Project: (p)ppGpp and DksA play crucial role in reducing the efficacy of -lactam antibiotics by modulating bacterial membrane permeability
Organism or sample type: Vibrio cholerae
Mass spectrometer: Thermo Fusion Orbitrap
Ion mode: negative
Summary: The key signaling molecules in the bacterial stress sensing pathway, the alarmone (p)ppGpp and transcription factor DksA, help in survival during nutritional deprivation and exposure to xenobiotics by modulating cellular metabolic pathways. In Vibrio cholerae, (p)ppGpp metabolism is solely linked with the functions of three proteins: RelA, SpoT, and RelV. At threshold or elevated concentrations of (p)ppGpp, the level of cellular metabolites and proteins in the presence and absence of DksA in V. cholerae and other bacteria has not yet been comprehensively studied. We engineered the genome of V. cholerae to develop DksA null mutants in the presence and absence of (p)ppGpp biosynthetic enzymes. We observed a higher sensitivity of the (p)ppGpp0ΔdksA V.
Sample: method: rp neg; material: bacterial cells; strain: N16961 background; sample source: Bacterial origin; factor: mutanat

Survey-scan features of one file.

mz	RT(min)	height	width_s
730.504	11.46	1.1e4	21
142.992	11.46	9.4e3	43
712.493	11.46	9.3e3	23
881.478	11.46	7.8e3	25
353.216	11.49	3.4e4	39
129.936	11.49	1.9e4	51
102.932	11.49	1.3e4	55
335.014	11.49	1.0e4	66
543.162	11.49	9.7e3	18
224.996	11.49	9.6e3	57
269.212	11.49	9.5e3	14
274.996	11.49	9.3e3	44
453.180	11.49	7.9e3	14
265.011	11.49	7.5e3	21
287.033	11.49	7.4e3	89
269.002	11.49	7.4e3	16
314.988	11.49	6.8e3	51
186.999	11.49	6.5e3	25
187.942	11.52	2.2e4	44
173.926	11.52	2.0e4	57
339.122	11.52	1.2e4	19
271.001	11.52	1.1e4	50
303.007	11.52	1.0e4	112
401.005	11.52	9.4e3	78
319.039	11.52	9.4e3	82
238.995	11.52	7.5e3	94
235.000	11.52	5.8e3	78
475.175	11.55	3.3e4	19
139.076	11.55	1.3e4	51
315.007	11.55	1.0e4	41
685.482	11.55	9.6e3	32
127.001	11.55	9.2e3	106
150.999	11.55	9.0e3	96
145.050	11.55	8.9e3	90
339.260	11.55	8.9e3	12
174.999	11.55	8.4e3	85
173.003	11.55	8.3e3	83
204.993	11.55	8.1e3	94
432.992	11.55	7.3e3	23
100.926	11.55	7.2e3	11
372.991	11.55	7.0e3	14
146.987	11.55	6.8e3	64
248.922	11.55	6.5e3	30
145.087	11.55	6.3e3	16
224.999	11.55	6.3e3	39
157.012	11.58	2.5e4	89
146.923	11.58	2.0e4	71
397.159	11.58	2.0e4	19
305.023	11.58	1.8e4	117
155.010	11.58	1.3e4	87
222.984	11.58	1.1e4	60
200.998	11.58	1.1e4	114
386.990	11.58	1.0e4	71
230.986	11.58	9.1e3	57
207.005	11.58	8.0e3	80
137.035	11.58	7.6e3	41
549.017	11.58	7.6e3	62
99.009	11.58	7.4e3	83
246.981	11.58	7.2e3	27
513.018	11.58	6.7e3	58
231.006	11.58	5.9e3	11
303.200	11.61	3.5e4	14
114.934	11.61	2.2e4	69
159.007	11.61	1.8e4	57
293.176	11.61	1.3e4	14
206.989	11.61	9.5e3	53
637.011	11.61	6.9e3	60
722.495	11.63	3.4e4	36
424.178	11.63	2.1e4	21
367.231	11.63	1.9e4	20
294.982	11.63	1.6e4	82
703.512	11.63	1.5e4	36
440.151	11.63	1.4e4	7
733.503	11.63	1.1e4	39
789.480	11.63	1.1e4	28
391.226	11.63	9.8e3	32
702.473	11.63	9.2e3	28
130.929	11.63	8.0e3	34
451.002	11.63	7.7e3	66
354.219	11.63	7.1e3	37
481.029	11.63	6.7e3	27
204.989	11.63	6.4e3	11
574.423	11.66	2.8e4	7
591.413	11.66	1.5e4	7
218.988	11.66	1.4e4	14
660.369	11.66	1.3e4	7
319.003	11.66	1.1e4	69
744.556	11.66	1.1e4	32
856.465	11.66	1.1e4	30
148.919	11.66	1.0e4	66
660.461	11.66	9.5e3	20
272.981	11.66	9.2e3	80
212.979	11.66	9.1e3	80
777.446	11.66	8.0e3	25
713.437	11.66	6.9e3	14
221.004	11.66	5.5e3	11
98.939	11.69	2.4e4	55
469.158	11.69	1.6e4	21
321.220	11.69	1.5e4	7
94.995	11.69	1.4e4	124
268.986	11.69	1.2e4	73
537.146	11.69	9.0e3	18
572.998	11.69	8.7e3	55
152.997	11.69	7.5e3	14
447.144	11.69	7.4e3	32
785.459	11.72	2.0e4	36
304.987	11.72	1.2e4	48
761.459	11.72	1.1e4	25
228.964	11.72	1.1e4	62
145.923	11.72	1.0e4	53
269.006	11.72	9.6e3	44
775.550	11.72	9.0e3	41
673.482	11.72	8.8e3	30
208.984	11.72	8.3e3	80
833.468	11.72	8.1e3	12
133.008	11.72	7.6e3	36
855.462	11.75	2.1e4	34
850.483	11.75	1.6e4	14
192.989	11.75	1.5e4	75
254.990	11.75	1.2e4	74
336.993	11.75	1.2e4	96
262.992	11.75	1.1e4	75
844.511	11.75	1.1e4	27
777.504	11.75	1.1e4	20
917.433	11.75	1.0e4	16
170.987	11.75	9.6e3	51
188.998	11.75	8.6e3	92
804.465	11.75	8.2e3	23
380.160	11.75	7.6e3	46
816.435	11.75	6.5e3	16
159.979	11.78	3.0e4	46
128.950	11.78	2.4e4	51
849.445	11.78	2.2e4	18
132.942	11.78	1.6e4	50
365.141	11.78	1.3e4	50
272.959	11.78	9.6e3	25
215.033	11.78	6.7e3	14
417.211	11.78	6.3e3	9
844.466	11.81	2.6e4	13
117.919	11.81	2.2e4	57
133.923	11.81	1.8e4	55
797.438	11.81	1.7e4	30
118.927	11.81	1.6e4	55
218.989	11.81	1.4e4	14
912.454	11.81	1.3e4	13
441.127	11.81	1.2e4	21
227.967	11.81	1.2e4	48
396.146	11.81	1.1e4	23
126.881	11.81	9.5e3	18
194.924	11.81	8.7e3	119
243.890	11.81	7.6e3	25
901.521	11.81	7.0e3	16
356.924	11.84	3.4e4	25
164.836	11.84	2.1e4	16
82.954	11.84	2.0e4	34
278.908	11.84	1.7e4	21
216.937	11.84	1.5e4	41
554.869	11.84	1.5e4	16
308.907	11.84	1.5e4	12
170.871	11.84	1.4e4	25
286.970	11.84	1.2e4	30
279.867	11.84	1.1e4	14
91.014	11.84	1.1e4	62
215.869	11.84	1.0e4	21
410.162	11.84	9.2e3	18
84.951	11.84	8.5e3	28
201.889	11.84	8.3e3	25
218.934	11.84	8.0e3	27
203.886	11.84	7.4e3	12
434.872	11.87	3.5e4	14
305.927	11.87	2.5e4	21
362.873	11.87	2.3e4	18
486.882	11.87	1.7e4	16
469.284	11.87	1.7e4	16
189.858	11.87	1.4e4	27
233.861	11.87	1.4e4	21
418.895	11.87	1.3e4	16
455.142	11.87	1.1e4	18
235.858	11.87	1.1e4	23
183.915	11.87	1.1e4	27
260.902	11.87	1.1e4	23
118.992	11.87	9.9e3	82
246.937	11.87	9.7e3	32
136.892	11.87	7.2e3	20
875.461	11.87	6.3e3	13
430.860	11.90	2.5e4	18
424.912	11.90	2.5e4	36
182.861	11.90	2.0e4	20
328.881	11.90	2.0e4	21
168.989	11.90	1.9e4	98
825.470	11.90	1.9e4	32
498.848	11.90	1.9e4	23
140.868	11.90	1.7e4	18
519.850	11.90	1.7e4	12
184.858	11.90	1.5e4	11
330.878	11.90	1.4e4	20
587.837	11.90	1.3e4	16
632.818	11.90	1.3e4	9
628.806	11.90	1.2e4	16
322.887	11.90	1.1e4	30
